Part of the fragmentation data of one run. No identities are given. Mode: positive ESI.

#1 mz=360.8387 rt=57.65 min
{"peak_mz": [91.0440, 128.8581, 211.7630, 332.8680, 187.1100, 301.2291, 227.1400, 303.0700, 148.8130, 147.8801, 153.0881, 234.9170, 163.9470, 83.1190, 343.2010, 284.0550, 315.1920, 99.0380],
 "intensity": [999, 678, 321, 296, 279, 260, 246, 242, 229, 212, 202, 197, 166, 165, 162, 162, 161, 155]}

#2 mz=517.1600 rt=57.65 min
{"peak_mz": [238.9581, 221.0470, 225.0340, 91.0550, 355.0630, 299.0401, 295.0400, 72.9560, 453.4040, 418.0911, 239.2980, 358.8630, 185.9971, 359.2220, 269.1060, 428.9571, 406.8321, 293.2821],
 "intensity": [999, 939, 493, 252, 194, 176, 175, 151, 103, 96, 74, 74, 72, 72, 70, 69, 68, 66]}

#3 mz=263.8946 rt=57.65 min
{"peak_mz": [177.0490, 56.9600, 162.9281, 135.1230, 219.0900, 159.0080, 59.0270, 121.0030, 223.1881, 95.0331, 191.0071, 149.0150, 163.8461, 81.0031, 123.0631, 198.0630, 180.9051, 100.0311],
 "intensity": [999, 897, 842, 783, 653, 614, 610, 588, 580, 526, 523, 477, 465, 463, 436, 426, 414, 399]}

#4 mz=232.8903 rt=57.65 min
{"peak_mz": [163.0410, 58.9810, 144.9820, 216.9380, 57.0080, 84.9190, 158.9360, 218.9660, 187.0201, 177.0020, 131.0550, 215.2420, 69.0190, 195.0900, 160.8950, 178.9741, 175.1881, 94.9200],
 "intensity": [999, 848, 821, 611, 537, 516, 490, 470, 439, 416, 342, 280, 268, 250, 243, 241, 239, 238]}

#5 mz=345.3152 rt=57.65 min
{"peak_mz": [221.9140, 222.2330, 215.0850, 56.9440, 203.2391, 93.1190, 327.9140, 105.0890, 184.1410, 169.9311, 70.9680, 86.1100, 127.1160, 253.0131, 233.0460, 298.9900, 108.9521, 129.0201],
 "intensity": [999, 722, 427, 271, 224, 210, 210, 198, 196, 192, 181, 148, 145, 140, 132, 123, 122, 117]}

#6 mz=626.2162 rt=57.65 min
{"peak_mz": [239.0430, 225.0341, 221.0280, 240.9830, 299.0370, 227.0080, 223.0990, 295.1270, 297.0480, 369.0540, 239.9990, 371.1581, 226.0410, 167.0150, 222.0460, 296.0680, 149.0010, 301.1990],
 "intensity": [999, 647, 566, 454, 426, 400, 391, 369, 368, 306, 288, 282, 220, 200, 196, 172, 158, 157]}

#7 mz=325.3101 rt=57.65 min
{"peak_mz": [83.0820, 307.2570, 101.0790, 71.0040, 203.0681, 264.9601, 81.0340, 166.9470, 263.2961, 111.0260, 173.0961, 153.1081, 213.0110, 232.8460, 135.0030, 201.1320, 280.0920, 240.8640],
 "intensity": [999, 991, 684, 584, 523, 372, 315, 305, 293, 279, 278, 276, 274, 252, 244, 241, 240, 217]}

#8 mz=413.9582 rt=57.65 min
{"peak_mz": [101.9960, 396.1080, 100.9610, 292.9011, 139.8900, 291.0050, 83.0931, 378.2070, 325.9180, 86.0041, 145.1561, 324.2350, 405.1150, 321.2650, 152.9260, 360.7980, 280.0780, 299.8111],
 "intensity": [999, 631, 488, 431, 409, 406, 368, 356, 348, 342, 335, 333, 308, 299, 283, 273, 271, 250]}

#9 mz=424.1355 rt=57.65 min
{"peak_mz": [99.0220, 155.0691, 99.9941, 328.0800, 285.3270, 241.0520, 235.1980, 100.9001, 58.9950, 301.9680, 330.8070, 377.1860, 307.0760, 389.0901, 210.2010, 144.8280, 274.9270, 165.1470],
 "intensity": [999, 592, 385, 285, 275, 243, 212, 208, 208, 193, 183, 174, 163, 147, 138, 138, 137, 137]}

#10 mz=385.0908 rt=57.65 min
{"peak_mz": [226.9510, 224.9880, 239.0480, 241.0420, 301.0251, 90.9850, 245.8510, 223.0721, 297.0450, 226.0370, 161.9360, 148.9111, 221.1670, 166.9830, 73.0551, 240.0690, 218.0590, 228.9600],
 "intensity": [999, 816, 526, 498, 458, 423, 416, 415, 363, 345, 336, 320, 308, 300, 274, 223, 209, 186]}

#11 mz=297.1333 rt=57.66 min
{"peak_mz": [226.9660, 225.0081, 91.0221, 226.0920, 54.9380, 283.0380, 228.9801, 281.1120, 56.9220, 71.0160, 81.0560, 93.0350, 267.0080, 75.0460, 95.0800, 121.1531, 108.9621, 73.9801],
 "intensity": [999, 338, 227, 210, 208, 144, 143, 132, 131, 82, 77, 70, 56, 46, 42, 34, 33, 33]}

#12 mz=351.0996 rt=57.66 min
{"peak_mz": [101.0230, 228.0210, 222.8851, 57.0630, 231.1741, 97.0111, 111.1181, 309.2100, 315.8610, 275.0150, 200.0121, 143.0160, 273.1431, 131.0331, 88.1090, 93.0911, 332.7600, 333.1660],
 "intensity": [999, 816, 109, 105, 91, 89, 82, 74, 73, 70, 69, 65, 62, 61, 60, 58, 56, 52]}

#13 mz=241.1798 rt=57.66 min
{"peak_mz": [56.8901, 68.8801, 54.9811, 97.0740, 83.0970, 222.8920, 105.0090, 158.9690, 95.0990, 85.0340, 109.0631, 111.0591, 113.9930, 124.9560, 141.0151, 100.0240, 196.9550, 81.0390],
 "intensity": [999, 980, 754, 740, 668, 654, 636, 555, 440, 430, 394, 391, 385, 367, 345, 340, 332, 324]}

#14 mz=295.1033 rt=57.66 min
{"peak_mz": [228.0860, 226.9860, 225.9880, 282.0670, 99.0340, 91.0550, 283.8500, 73.0690, 237.9270, 284.2780, 71.0290, 54.9500, 150.9360, 200.2360, 69.9810, 81.9580, 74.0240, 74.8990],
 "intensity": [999, 422, 294, 282, 280, 274, 270, 230, 197, 188, 154, 136, 126, 100, 97, 95, 91, 91]}

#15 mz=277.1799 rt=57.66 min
{"peak_mz": [236.1630, 59.9850, 56.9430, 157.1400, 157.9291, 221.8971, 260.1190, 115.1380, 232.1030, 219.0570, 190.1571, 162.0291, 205.1040, 207.9501, 207.1100, 159.9830, 168.9641, 172.0261],
 "intensity": [999, 430, 388, 334, 285, 268, 208, 191, 186, 176, 172, 167, 145, 139, 138, 135, 131, 129]}

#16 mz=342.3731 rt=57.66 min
{"peak_mz": [57.0451, 99.9770, 98.9520, 71.0871, 72.9830, 91.0670, 85.0420, 215.0730, 96.9051, 73.9260, 184.1760, 54.9260, 69.0820, 141.9200, 284.9970, 83.0860, 310.0530, 92.0810],
 "intensity": [999, 604, 559, 466, 386, 289, 271, 172, 167, 162, 128, 127, 116, 111, 100, 94, 94, 89]}

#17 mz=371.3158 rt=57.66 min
{"peak_mz": [286.9301, 91.0640, 284.9510, 357.1901, 355.1251, 110.9900, 148.9700, 93.1240, 129.0361, 75.0210, 130.1210, 100.9710, 70.9871, 300.9590, 270.7910, 167.1331, 268.7730, 285.9691],
 "intensity": [999, 960, 486, 448, 346, 322, 222, 219, 216, 202, 200, 186, 185, 169, 138, 135, 121, 114]}

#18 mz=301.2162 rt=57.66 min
{"peak_mz": [241.9330, 254.8740, 216.0340, 210.9700, 255.2241, 259.9800, 173.0900, 125.1000, 282.9880, 113.0130, 99.0940, 226.9380, 126.0670, 215.0810, 57.0150, 217.0581, 212.8940, 213.8010],
 "intensity": [999, 387, 376, 312, 201, 169, 158, 141, 135, 133, 129, 127, 126, 116, 111, 106, 93, 87]}

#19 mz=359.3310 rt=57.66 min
{"peak_mz": [99.0430, 100.0311, 270.1251, 177.0600, 54.8930, 73.0430, 225.2780, 91.0540, 207.0170, 56.9580, 160.9180, 268.9471, 341.0851, 171.0800, 83.0381, 75.0710, 191.0460],
 "intensity": [999, 431, 138, 70, 57, 50, 41, 35, 27, 27, 26, 26, 25, 24, 23, 22, 21]}

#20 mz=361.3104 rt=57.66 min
{"peak_mz": [129.0131, 185.0760, 164.0240, 163.1330, 343.0890, 286.0320, 91.0310, 123.1060, 333.2950, 57.0651, 272.0580, 95.0970, 85.0370, 208.9431, 99.0680, 124.1250, 107.0390, 142.1871],
 "intensity": [999, 987, 720, 646, 589, 380, 326, 309, 302, 296, 293, 289, 284, 276, 266, 265, 251, 222]}

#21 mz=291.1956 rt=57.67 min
{"peak_mz": [56.9610, 123.0960, 121.1561, 218.9650, 101.1031, 97.0991, 151.0790, 245.0960, 71.0790, 81.0190, 207.2121, 89.0770, 69.0810, 105.0770, 273.0831, 255.2180, 95.1131, 137.0870],
 "intensity": [999, 518, 511, 510, 464, 436, 378, 361, 351, 309, 301, 278, 270, 256, 254, 248, 246, 244]}

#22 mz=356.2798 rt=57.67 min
{"peak_mz": [285.9810, 72.9980, 90.9900, 284.9720, 56.9771, 73.9950, 270.0291, 85.0690, 96.9490, 69.0021, 231.1980, 268.7030, 111.0900, 175.0510, 300.3741, 81.0921, 138.0390, 248.9410],
 "intensity": [999, 800, 731, 310, 278, 267, 146, 132, 128, 115, 80, 77, 69, 64, 59, 54, 51, 50]}

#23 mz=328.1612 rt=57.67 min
{"peak_mz": [91.0631, 149.0550, 98.8840, 241.0240, 223.0580, 239.9490, 56.8970, 221.0071, 109.1120, 201.1830, 129.0591, 183.1210, 244.9171, 137.1811, 205.2251, 101.8661, 71.0281, 287.7870],
 "intensity": [999, 393, 300, 259, 198, 90, 78, 71, 67, 59, 55, 55, 53, 48, 44, 39, 38, 38]}

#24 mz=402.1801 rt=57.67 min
{"peak_mz": [226.0090, 99.0991, 225.0300, 296.0010, 240.0011, 222.0571, 239.0750, 221.0860, 100.0070, 171.0720, 300.0190, 148.9720, 314.1570, 149.9910, 295.0941, 73.0741, 167.0910, 298.9471],
 "intensity": [999, 905, 844, 756, 720, 633, 576, 381, 311, 308, 306, 238, 215, 214, 211, 202, 176, 164]}

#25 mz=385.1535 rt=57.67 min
{"peak_mz": [226.9951, 225.0000, 240.9951, 223.0600, 301.0691, 246.0350, 221.0891, 226.1301, 161.9430, 91.0700, 149.0080, 238.9670, 72.9751, 167.0580, 174.0320, 217.9320, 299.0380, 227.9840],
 "intensity": [999, 468, 426, 388, 270, 256, 229, 222, 218, 213, 207, 200, 164, 156, 154, 153, 148, 123]}

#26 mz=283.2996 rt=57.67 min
{"peak_mz": [142.0970, 88.0591, 54.9051],
 "intensity": [999, 375, 103]}

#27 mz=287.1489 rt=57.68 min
{"peak_mz": [98.9670, 161.9500, 111.0981, 69.0200, 218.0020, 269.1480, 81.0160, 245.7961, 145.0701, 162.9931, 125.0211, 160.9231, 245.1021, 213.0920, 174.0020, 175.2051, 82.9750, 146.9531],
 "intensity": [999, 917, 695, 625, 543, 438, 265, 250, 241, 199, 197, 189, 188, 184, 178, 149, 146, 141]}

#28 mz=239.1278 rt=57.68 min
{"peak_mz": [221.0920, 91.0431, 44.9321, 72.9720, 105.0201, 88.9860, 56.9440, 109.0320, 133.0690, 71.0500, 122.9850, 58.8910, 155.1790, 163.1050, 81.0810, 119.0711, 151.0350, 68.9960],
 "intensity": [999, 898, 512, 442, 338, 301, 279, 170, 169, 163, 160, 105, 103, 94, 93, 86, 76, 76]}

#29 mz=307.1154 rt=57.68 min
{"peak_mz": [307.1160, 121.0181, 212.9571, 148.9760, 98.9730, 91.1030, 58.9850, 70.8940, 289.1311, 56.9300, 123.1450, 165.0250, 233.0091, 68.9950, 174.9120, 135.1020, 115.0270, 162.9331],
 "intensity": [999, 619, 396, 393, 248, 195, 177, 156, 144, 133, 115, 98, 96, 94, 91, 90, 89, 89]}

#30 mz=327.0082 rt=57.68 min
{"peak_mz": [239.0630, 221.1060, 225.0441, 98.9051, 90.9270, 72.9471, 238.2910, 252.0311, 310.1880, 233.9740, 227.2900, 284.0451, 153.9800, 58.9320, 175.8300, 78.9511, 199.2350, 144.9681],
 "intensity": [999, 641, 462, 213, 88, 61, 54, 41, 40, 36, 30, 29, 29, 25, 25, 25, 24, 23]}

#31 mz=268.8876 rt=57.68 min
{"peak_mz": [99.0851, 81.1021, 56.9330, 82.9590],
 "intensity": [999, 45, 27, 21]}

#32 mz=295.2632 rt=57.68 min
{"peak_mz": [225.0630, 91.0321, 72.9761, 227.0350, 56.9820],
 "intensity": [999, 247, 239, 157, 25]}

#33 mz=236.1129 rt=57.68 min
{"peak_mz": [219.0730, 56.9201, 180.1470, 140.9520, 95.0620, 104.0960, 57.9491, 179.0540, 105.0500, 56.0000, 44.9140, 58.9430, 122.9530, 135.1561, 107.0221, 200.0821, 81.0450, 113.1190],
 "intensity": [999, 951, 789, 582, 375, 346, 294, 192, 138, 123, 112, 111, 100, 98, 92, 88, 82, 82]}

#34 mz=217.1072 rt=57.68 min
{"peak_mz": [95.0120, 140.9510, 77.0301, 104.9930, 160.9480, 203.1360, 201.0371, 159.0130, 121.0670, 148.9821, 56.9291, 173.0041],
 "intensity": [999, 302, 173, 166, 48, 37, 29, 26, 23, 22, 21, 21]}

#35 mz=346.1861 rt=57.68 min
{"peak_mz": [99.0480, 107.9980, 248.0621, 256.8120, 161.9930, 56.9020, 215.0951, 87.0350, 198.9970, 272.2940, 289.2710, 266.8640, 102.0151, 123.1381, 86.1180, 244.8700, 71.9191, 273.9380],
 "intensity": [999, 308, 267, 245, 235, 230, 219, 214, 208, 208, 198, 185, 182, 169, 160, 157, 147, 143]}

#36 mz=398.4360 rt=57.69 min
{"peak_mz": [57.0250, 84.9810, 111.1171, 173.9651, 316.1750, 327.2730, 169.0661, 287.0690, 113.0630, 128.0950, 160.9280, 182.0830, 335.9790, 328.7370, 181.0480, 324.3240, 70.9920, 123.9980],
 "intensity": [999, 366, 192, 168, 150, 144, 137, 126, 125, 123, 122, 122, 117, 109, 107, 101, 97, 92]}

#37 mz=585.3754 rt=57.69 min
{"peak_mz": [202.0341, 332.1450, 212.0251, 355.0991, 421.1180, 226.2081, 541.4470, 340.1001, 540.2800, 491.9840, 243.2710, 282.8120, 553.1691, 324.3081, 288.1170, 503.1551, 404.2640, 320.3360],
 "intensity": [999, 414, 367, 363, 362, 349, 317, 316, 278, 273, 272, 264, 257, 252, 249, 241, 217, 209]}

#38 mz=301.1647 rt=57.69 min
{"peak_mz": [241.9480, 255.1440, 215.9980, 283.0251, 259.9640, 211.0270, 214.8990, 128.9400, 57.0330, 219.0400, 126.1460, 119.1570, 173.0020, 283.3500, 285.2621, 136.9841, 68.9810, 171.0651],
 "intensity": [999, 490, 380, 327, 313, 215, 209, 189, 187, 187, 174, 172, 171, 159, 144, 137, 136, 131]}

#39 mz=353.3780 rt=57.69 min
{"peak_mz": [56.9621, 68.9981, 99.0860, 71.0660, 120.9920, 83.0830, 335.3340, 85.0061, 96.9720, 100.0700, 137.0930, 111.0430, 197.1051, 109.0441, 324.9810, 101.0350, 255.1681, 334.8160],
 "intensity": [999, 465, 430, 386, 312, 301, 290, 284, 262, 247, 238, 228, 188, 179, 176, 171, 153, 146]}

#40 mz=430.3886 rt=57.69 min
{"peak_mz": [360.0670, 98.9860, 204.1550, 73.0071, 90.9930, 341.9420, 206.0510, 215.9980, 359.1670, 203.1840, 205.1150, 166.8741, 325.8040, 185.1161, 148.9451, 360.6940, 202.8760, 70.9930],
 "intensity": [999, 332, 311, 291, 275, 273, 253, 243, 242, 158, 157, 155, 137, 129, 120, 118, 117, 117]}

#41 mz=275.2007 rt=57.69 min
{"peak_mz": [257.1360, 105.0470, 44.9310, 95.0890, 146.9820, 56.9581, 161.0640, 205.2301, 133.0891, 159.0680, 150.9290, 80.9380, 107.0131, 101.0250, 111.0560, 85.0000, 71.0760, 202.9560],
 "intensity": [999, 828, 702, 694, 675, 670, 654, 589, 549, 493, 415, 364, 361, 344, 337, 326, 317, 315]}

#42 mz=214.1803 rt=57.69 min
{"peak_mz": [214.1820, 95.0480, 141.0220, 57.0160, 157.9170, 88.0020, 76.9370, 98.0550, 186.1340, 71.0411, 69.0300, 70.0350, 99.1360, 92.9450, 42.9070, 105.1431, 196.0901, 167.9460],
 "intensity": [999, 719, 651, 330, 280, 223, 211, 172, 168, 164, 150, 136, 122, 107, 92, 87, 83, 81]}

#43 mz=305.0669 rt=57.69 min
{"peak_mz": [163.9960, 111.0521, 95.0740, 135.0710, 287.1710, 217.1990, 68.9270, 175.1061, 123.0610, 82.9520, 178.9760, 69.9260, 56.9391, 112.9590, 121.1071, 218.9440, 173.0521, 194.9841],
 "intensity": [999, 680, 385, 376, 362, 358, 334, 269, 263, 215, 212, 195, 190, 184, 178, 176, 176, 174]}

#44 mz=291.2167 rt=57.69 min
{"peak_mz": [56.9320, 121.0360, 58.9040, 193.1930, 189.1740, 273.1990, 231.2230, 135.1220, 109.1111, 179.1831, 100.9511, 263.1671, 123.0000, 174.9490, 83.1071, 219.0330, 234.9290, 136.9360],
 "intensity": [999, 668, 657, 632, 604, 577, 539, 423, 389, 353, 343, 312, 302, 301, 298, 283, 282, 278]}

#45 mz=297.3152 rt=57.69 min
{"peak_mz": [226.9770, 225.0500, 56.9860, 73.0250, 91.0070, 226.0260, 71.0460, 281.0210, 83.0770, 75.0200, 228.8201, 81.0260, 97.0930, 283.0100, 69.0021, 111.1190, 93.0080, 229.1221],
 "intensity": [999, 360, 215, 213, 212, 147, 129, 92, 91, 90, 84, 83, 80, 80, 69, 62, 60, 33]}

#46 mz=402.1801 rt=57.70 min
{"peak_mz": [242.0060, 227.0461, 298.1571, 241.0970, 240.0401, 148.9430, 224.0960, 223.0081, 227.9531, 224.9820, 301.9320, 70.9320, 56.9340, 84.9860, 90.9870, 299.9500, 296.7830, 166.9380],
 "intensity": [999, 880, 747, 677, 580, 554, 524, 492, 440, 433, 390, 386, 385, 349, 319, 305, 258, 253]}

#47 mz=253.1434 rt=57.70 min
{"peak_mz": [197.1580, 99.0310, 141.0430, 57.0090, 179.0241, 95.0011, 123.0220, 228.8770, 109.1230, 83.0651, 68.9990, 97.0410, 70.9721, 198.8300, 88.9980, 151.1020, 107.0210, 66.9580],
 "intensity": [999, 961, 716, 475, 394, 326, 293, 261, 199, 186, 186, 168, 145, 145, 125, 120, 116, 113]}

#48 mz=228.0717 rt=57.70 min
{"peak_mz": [55.0031, 56.0120, 83.0790, 84.0200, 73.0631, 73.9740, 59.9300, 56.9930, 199.9010, 84.9880, 200.2080, 86.8801, 209.9530, 218.2500, 217.9340, 97.1301, 213.9450, 94.9910],
 "intensity": [999, 565, 466, 381, 228, 127, 120, 111, 105, 70, 56, 38, 36, 35, 35, 29, 29, 29]}

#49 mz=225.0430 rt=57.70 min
{"peak_mz": [54.9561, 83.0891, 72.9940, 84.9100, 56.9620],
 "intensity": [999, 517, 200, 32, 20]}

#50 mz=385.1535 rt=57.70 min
{"peak_mz": [129.0051, 111.0161, 147.0400, 225.0350, 354.9391, 247.0180, 241.0350, 228.0040, 57.0271, 101.0460, 71.1040, 91.0351, 227.1370, 240.0360, 161.9470, 73.0550, 226.0070, 167.0841],
 "intensity": [999, 525, 480, 225, 224, 220, 191, 191, 184, 173, 166, 158, 150, 133, 132, 131, 125, 92]}

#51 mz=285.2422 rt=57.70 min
{"peak_mz": [159.9321, 143.0680, 215.9500, 144.0720, 99.0861, 141.9341, 88.0201, 268.9641, 243.9800, 170.0360, 56.9130, 54.9201, 160.9861, 233.9820, 172.0940, 116.9530, 84.9510, 89.0470],
 "intensity": [999, 519, 512, 393, 387, 362, 306, 265, 229, 227, 223, 210, 176, 113, 107, 101, 97, 97]}

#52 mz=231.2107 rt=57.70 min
{"peak_mz": [203.1091, 56.9560, 157.0380, 213.1641, 171.2191, 101.0850, 108.9661, 121.0761, 54.9570, 175.1911, 105.1391, 98.9890, 189.1500, 95.0450, 110.9031, 152.9430, 145.0611, 133.0980],
 "intensity": [999, 908, 901, 816, 767, 735, 685, 685, 648, 628, 621, 605, 566, 555, 516, 503, 487, 487]}

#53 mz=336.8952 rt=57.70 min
{"peak_mz": [86.9900, 319.0780, 308.7610, 291.2230, 290.1240, 119.9350, 230.9330, 292.3340, 295.1920, 220.9781, 246.9791, 292.8010, 124.9601, 300.8880, 175.0341, 58.9340, 259.1200, 161.0520],
 "intensity": [999, 603, 599, 391, 341, 317, 316, 305, 282, 275, 268, 266, 260, 253, 249, 240, 211, 203]}

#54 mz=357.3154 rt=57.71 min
{"peak_mz": [72.9640, 90.9921, 286.8960, 271.0660, 74.9220, 286.0900, 287.1971, 115.0740, 245.1431, 111.0550, 285.0421, 339.3160, 93.0780, 96.9961, 98.9820, 329.2271, 68.9470, 213.1971],
 "intensity": [999, 728, 644, 350, 269, 254, 221, 201, 182, 172, 165, 159, 145, 126, 124, 123, 116, 113]}

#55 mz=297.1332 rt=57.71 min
{"peak_mz": [227.0500, 228.0051, 226.1240, 282.0160, 98.9970, 72.9391, 283.9701, 225.7500, 56.9641, 224.8750, 237.8530, 59.0370, 80.9791, 93.0891, 71.0981, 147.0290, 244.8921, 86.9810],
 "intensity": [999, 880, 640, 600, 558, 480, 330, 275, 262, 245, 221, 198, 192, 187, 184, 172, 161, 153]}

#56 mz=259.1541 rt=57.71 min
{"peak_mz": [101.0001, 111.0690, 128.9720, 212.9400, 158.8740, 215.0250, 56.9761, 217.0760, 107.1060, 116.8811, 83.0200, 130.9711, 166.9320, 195.0721, 104.9951, 183.0211, 231.0800, 146.9690],
 "intensity": [999, 828, 809, 783, 779, 695, 612, 477, 370, 343, 339, 328, 325, 321, 320, 303, 300, 287]}

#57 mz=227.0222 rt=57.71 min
{"peak_mz": [100.0220, 69.0191, 108.0270, 114.0230, 54.9440, 115.0680, 83.0190, 151.0340, 73.0450, 95.0930, 105.0040, 56.9931, 97.0150, 111.0650, 109.0970, 101.0520, 183.1261, 129.0020],
 "intensity": [999, 202, 157, 149, 128, 117, 70, 63, 62, 55, 54, 52, 41, 38, 34, 33, 32, 31]}

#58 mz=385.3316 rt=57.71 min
{"peak_mz": [225.0870, 239.0060, 221.1021, 299.0050, 149.0141, 73.0900, 226.9440, 91.0200, 166.9870, 99.0740, 295.0530, 160.0060, 243.9660, 281.0091, 313.0500, 171.8890, 216.1670],
 "intensity": [999, 497, 360, 209, 175, 172, 166, 166, 163, 151, 136, 81, 72, 35, 27, 26, 22]}

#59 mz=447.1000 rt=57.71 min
{"peak_mz": [148.9870, 360.9620, 167.0220, 71.0340, 56.9620, 85.0140, 91.0550, 99.0461, 72.9990, 360.2731, 359.0641, 342.9170, 359.8631, 223.0551, 326.9860, 224.9670, 430.9951, 226.1070],
 "intensity": [999, 541, 193, 192, 180, 171, 150, 145, 141, 120, 110, 91, 80, 68, 66, 64, 51, 41]}

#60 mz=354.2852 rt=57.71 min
{"peak_mz": [87.0100, 58.9790, 103.0671, 88.0491, 72.9510, 152.9671, 322.2041, 54.9711, 104.9350, 295.1890, 99.0001, 225.1710, 135.0801, 144.9011, 261.3160, 249.2270, 238.9391, 292.1370],
 "intensity": [999, 717, 405, 293, 270, 152, 141, 139, 133, 128, 117, 115, 112, 99, 75, 72, 71, 70]}

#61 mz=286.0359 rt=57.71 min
{"peak_mz": [219.0381, 162.8340, 144.9720, 216.9680, 160.9770, 244.9690, 262.9431, 56.9670, 173.0251, 244.0100, 85.9740, 269.9530, 251.0800, 68.9560, 159.9831, 71.0300, 235.0630, 178.9130],
 "intensity": [999, 803, 530, 477, 474, 442, 291, 274, 129, 106, 106, 104, 96, 91, 90, 86, 85, 84]}

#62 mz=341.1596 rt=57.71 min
{"peak_mz": [99.0490, 73.0421, 91.0061, 325.0520, 341.1581, 54.9040, 228.9030, 225.1161, 323.0170, 70.9221, 109.0930, 81.0280, 74.8890, 313.3081, 239.1151],
 "intensity": [999, 641, 640, 230, 195, 173, 33, 32, 29, 29, 28, 26, 24, 23, 22]}

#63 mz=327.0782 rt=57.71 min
{"peak_mz": [238.9930, 221.1151, 225.0080, 98.9550, 226.9860, 73.0730, 91.1180, 233.8810, 111.0150, 136.9801, 232.8651, 295.1001, 152.9980, 240.8740, 217.1300, 215.9680, 310.0660, 254.0910],
 "intensity": [999, 701, 414, 281, 95, 80, 64, 60, 53, 47, 43, 41, 39, 37, 35, 35, 32, 30]}

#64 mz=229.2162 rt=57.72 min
{"peak_mz": [100.1040, 68.9871, 114.0741, 115.0710, 107.9950, 55.0310, 88.0921, 150.9890, 73.0091, 108.9580, 83.0190, 97.0840, 111.0040, 95.1161, 183.0500, 56.9660, 142.0600],
 "intensity": [999, 187, 116, 98, 92, 91, 73, 36, 35, 33, 31, 28, 26, 25, 23, 21, 21]}

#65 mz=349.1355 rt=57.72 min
{"peak_mz": [147.0871, 229.0140, 56.9031, 148.9400, 123.0651, 98.9771, 119.0300, 59.0400, 82.9760, 332.0891, 120.0810, 302.9671, 277.0470, 114.8690, 117.0840, 224.0881, 112.9711, 200.9730],
 "intensity": [999, 336, 235, 179, 93, 91, 69, 54, 51, 43, 42, 38, 37, 36, 36, 32, 30, 29]}

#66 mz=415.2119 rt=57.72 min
{"peak_mz": [119.0080, 344.7590, 91.0380, 345.1360, 72.9750, 70.9520, 225.9350, 219.0961, 337.9920, 397.1190, 254.2181, 271.3270, 380.0670, 69.9780, 259.8030, 327.2141, 212.9070, 368.8080],
 "intensity": [999, 629, 510, 421, 415, 80, 78, 72, 54, 53, 48, 47, 46, 38, 37, 37, 35, 35]}

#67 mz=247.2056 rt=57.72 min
{"peak_mz": [223.9440, 162.9921, 174.9961, 218.8880, 173.1080, 177.1620, 148.9640, 114.9820, 100.0730, 58.8941, 116.0860, 68.9921, 229.2890, 109.1140, 161.9900, 159.0650, 200.9671, 120.9740],
 "intensity": [999, 705, 523, 510, 508, 485, 464, 459, 378, 368, 344, 342, 317, 304, 303, 298, 286, 272]}

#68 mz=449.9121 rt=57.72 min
{"peak_mz": [98.9500, 320.8870, 210.9161, 208.9200, 354.9760, 322.9651, 362.1080, 91.0520, 394.0950, 360.1451, 344.9960, 309.3570, 363.0130, 269.2400, 286.1391, 72.9420, 291.8730, 118.0500],
 "intensity": [999, 652, 368, 338, 327, 269, 175, 167, 165, 163, 146, 132, 95, 94, 91, 86, 78, 78]}

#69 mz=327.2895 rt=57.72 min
{"peak_mz": [98.9081, 233.0540, 153.1331, 251.0470, 175.0070, 214.9521, 95.0860, 309.1151, 56.9120, 66.9550, 228.0810, 59.0010, 170.9981, 229.1581, 112.9180, 254.7161, 152.0520, 97.0450],
 "intensity": [999, 317, 168, 145, 134, 79, 74, 69, 60, 56, 56, 47, 47, 43, 35, 33, 29, 28]}

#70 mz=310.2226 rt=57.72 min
{"peak_mz": [58.9821, 101.0780, 56.9720, 228.1850, 278.0571, 123.1531, 69.0400, 193.1031, 198.0120, 71.0080, 203.1701, 133.1180, 141.9990, 225.8420, 97.0960, 264.9901, 117.0690, 112.9920],
 "intensity": [999, 910, 149, 135, 119, 116, 87, 82, 74, 73, 73, 71, 70, 67, 67, 64, 48, 45]}

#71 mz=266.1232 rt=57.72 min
{"peak_mz": [86.0040, 219.9471, 163.9730, 195.9450, 224.1950, 223.8191, 156.9391, 197.1330, 205.9161, 187.9501, 80.9921, 166.0301, 73.0030, 222.0260, 158.9880, 125.0030, 145.9760, 199.1860],
 "intensity": [999, 676, 502, 431, 365, 306, 304, 302, 281, 259, 236, 236, 201, 198, 193, 189, 188, 166]}

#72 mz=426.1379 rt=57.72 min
{"peak_mz": [229.0050, 270.8911, 101.0620, 271.2280, 99.9460, 289.1251, 398.1810, 381.3841, 98.9250, 86.0891, 326.1521, 322.0800, 359.1390, 230.0561, 142.1380, 112.8461, 212.9811, 379.9930],
 "intensity": [999, 566, 559, 296, 136, 131, 125, 114, 102, 101, 99, 93, 92, 86, 86, 85, 84, 81]}

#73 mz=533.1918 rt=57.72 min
{"peak_mz": [239.1040, 240.0310, 224.9751, 299.9350, 222.0600, 370.0370, 166.8350, 225.9510, 149.0291, 298.9190, 149.9830, 167.1440, 220.8280, 295.0190, 470.4440, 393.3271, 387.0760, 221.2310],
 "intensity": [999, 774, 592, 425, 379, 275, 266, 231, 221, 218, 192, 150, 139, 134, 120, 120, 102, 101]}

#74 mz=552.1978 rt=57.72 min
{"peak_mz": [239.1730, 221.0960, 241.0930, 223.1770, 225.1030, 297.1340, 227.0180, 301.0710, 295.0731, 299.1520, 240.0871, 149.0121, 371.3551, 167.0090, 222.0390, 296.1560, 371.0090, 226.1530],
 "intensity": [999, 848, 727, 650, 589, 509, 446, 408, 378, 360, 357, 327, 285, 284, 242, 242, 188, 186]}

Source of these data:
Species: Homo sapiens
MS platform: Orbitrap Eclipse
Study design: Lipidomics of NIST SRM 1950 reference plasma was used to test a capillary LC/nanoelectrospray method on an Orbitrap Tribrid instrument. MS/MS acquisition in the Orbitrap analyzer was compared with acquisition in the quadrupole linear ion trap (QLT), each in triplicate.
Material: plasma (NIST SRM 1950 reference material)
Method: MS/MS in quadrupole linear ion trap
Dataset: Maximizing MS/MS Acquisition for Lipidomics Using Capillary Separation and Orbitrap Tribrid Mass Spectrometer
